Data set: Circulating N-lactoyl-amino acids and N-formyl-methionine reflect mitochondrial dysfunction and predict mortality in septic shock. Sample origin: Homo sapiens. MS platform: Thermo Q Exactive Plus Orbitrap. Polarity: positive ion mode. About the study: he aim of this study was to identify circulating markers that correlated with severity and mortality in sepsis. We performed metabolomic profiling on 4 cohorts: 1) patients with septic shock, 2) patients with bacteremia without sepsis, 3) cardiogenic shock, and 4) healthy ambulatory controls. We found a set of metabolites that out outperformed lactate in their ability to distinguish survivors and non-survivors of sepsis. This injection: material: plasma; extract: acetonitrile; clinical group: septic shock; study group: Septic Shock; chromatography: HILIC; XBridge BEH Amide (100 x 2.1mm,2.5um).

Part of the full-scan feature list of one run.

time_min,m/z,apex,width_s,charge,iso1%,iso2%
6.58,91.054,9.7e4,23,-,-,-
6.58,242.067,9.0e4,7,-,-,-
6.58,89.035,7.9e4,10,-,-,-
6.58,309.130,7.7e4,5,-,-,-
6.58,214.032,7.6e4,7,-,-,-
6.58,238.092,7.5e4,6,-,-,-
6.58,214.090,7.1e4,22,-,-,-
6.58,135.080,6.9e4,22,-,-,-
6.58,126.055,6.2e4,18,-,-,-
6.58,276.196,5.9e4,9,-,-,-
6.58,362.151,5.6e4,19,-,-,-
6.58,144.066,5.2e4,20,-,-,-
6.58,122.071,5.1e4,17,-,-,-
6.58,192.032,4.4e4,7,-,-,-
6.58,115.095,4.2e4,13,-,-,-
6.58,173.092,4.2e4,17,-,-,-
6.60,306.852,3.6e5,9,-,-,-
6.60,231.098,2.0e5,7,-,-,-
6.60,125.071,1.6e5,19,-,-,-
6.60,180.894,1.6e5,9,-,-,-
6.60,426.801,1.5e5,7,-,-,-
6.60,136.062,1.2e5,18,-,-,-
6.60,262.176,1.1e5,7,-,-,-
6.60,448.783,1.0e5,5,-,-,-
6.60,261.108,9.3e4,6,-,-,-
6.60,363.223,8.3e4,9,-,-,-
6.60,100.076,7.6e4,23,-,-,-
6.60,300.844,6.2e4,7,-,-,-
6.60,134.118,6.1e4,17,-,-,-
6.60,286.865,6.0e4,7,-,-,-
6.60,199.181,5.5e4,21,-,-,-
6.60,230.116,4.7e4,6,-,-,-
6.60,308.847,4.6e4,7,-,-,-
6.60,322.826,4.5e4,7,-,-,-
6.60,126.066,4.4e4,18,-,-,-
6.62,122.081,8.7e5,6,-,-,-
6.62,180.088,8.5e5,7,-,-,-
6.62,204.913,3.8e5,6,-,-,-
6.62,246.924,2.9e5,10,-,-,-
6.62,169.058,2.9e5,5,-,-,-
6.62,157.074,1.8e5,5,-,-,-
6.62,270.885,1.7e5,5,-,-,-
6.62,100.112,1.7e5,21,-,-,-
6.62,286.916,1.5e5,10,-,-,-
6.62,346.844,1.2e5,7,-,-,-
6.62,352.888,8.8e4,9,-,-,-
6.62,388.855,7.9e4,5,-,-,-
6.62,478.980,7.2e4,9,-,-,-
6.62,412.816,6.9e4,7,-,-,-
6.62,204.111,6.3e4,6,-,-,-
6.62,500.962,6.1e4,7,-,-,-
6.64,241.129,6.9e5,5,-,-,-
6.64,168.946,2.5e5,4,-,-,-
6.66,129.066,4.3e5,23,-,-,-
6.66,131.081,4.0e5,4,-,-,-
6.66,203.139,3.8e5,14,-,-,-
6.66,143.081,2.7e5,4,-,-,-
6.66,132.102,1.0e5,23,-,-,-
6.66,73.076,8.2e4,21,-,-,-
6.66,224.095,7.1e4,5,-,-,-
6.68,75.947,7.0e5,10,-,-,-
6.68,349.017,6.8e5,15,-,-,-
6.68,332.057,5.9e5,6,-,-,-
6.68,101.071,2.2e5,61,-,-,-
6.68,134.045,1.8e5,14,-,-,-
6.70,86.059,7.3e5,6,-,-,-
6.70,78.768,3.7e5,14,-,-,-
6.70,295.852,2.8e5,5,-,-,-
6.70,158.092,2.4e5,7,-,-,-
6.70,75.945,2.1e5,8,-,-,-
6.70,127.050,1.7e5,10,-,-,-
6.70,70.065,1.4e5,7,-,-,-
6.72,175.031,8.6e5,5,-,-,-
6.72,627.128,6.7e5,5,-,-,-
6.72,146.044,4.4e5,7,-,-,-
6.72,290.382,3.4e5,8,-,-,-
6.72,73.399,2.7e5,5,-,-,-
6.72,638.100,2.6e5,7,-,-,-
6.72,176.055,2.2e5,7,-,-,-
6.72,248.090,2.2e5,5,-,-,-
6.72,73.524,2.2e5,6,-,-,-
6.72,140.001,1.9e5,7,-,-,-
6.72,175.071,1.8e5,14,-,-,-
6.72,145.097,1.8e5,7,-,-,-
6.72,101.047,1.5e5,7,-,-,-
6.74,661.583,1.1e6,5,-,-,-
6.74,349.054,1.0e6,6,-,-,-
6.74,86.060,1.0e6,3,-,-,-
6.74,826.100,9.2e5,5,-,-,-
6.74,498.059,8.1e5,5,-,-,-
6.74,390.082,6.2e5,5,-,-,-
6.74,429.012,6.2e5,7,-,-,-
6.74,328.081,5.6e5,5,-,-,-
6.74,339.035,5.3e5,7,-,-,-
6.74,77.800,5.1e5,5,-,-,-
6.74,82.759,4.5e5,7,-,-,-
6.74,376.064,4.3e5,5,-,-,-
6.74,676.046,3.9e5,5,-,-,-
6.74,507.556,3.9e5,5,-,-,-
6.74,125.986,2.8e5,5,-,-,-
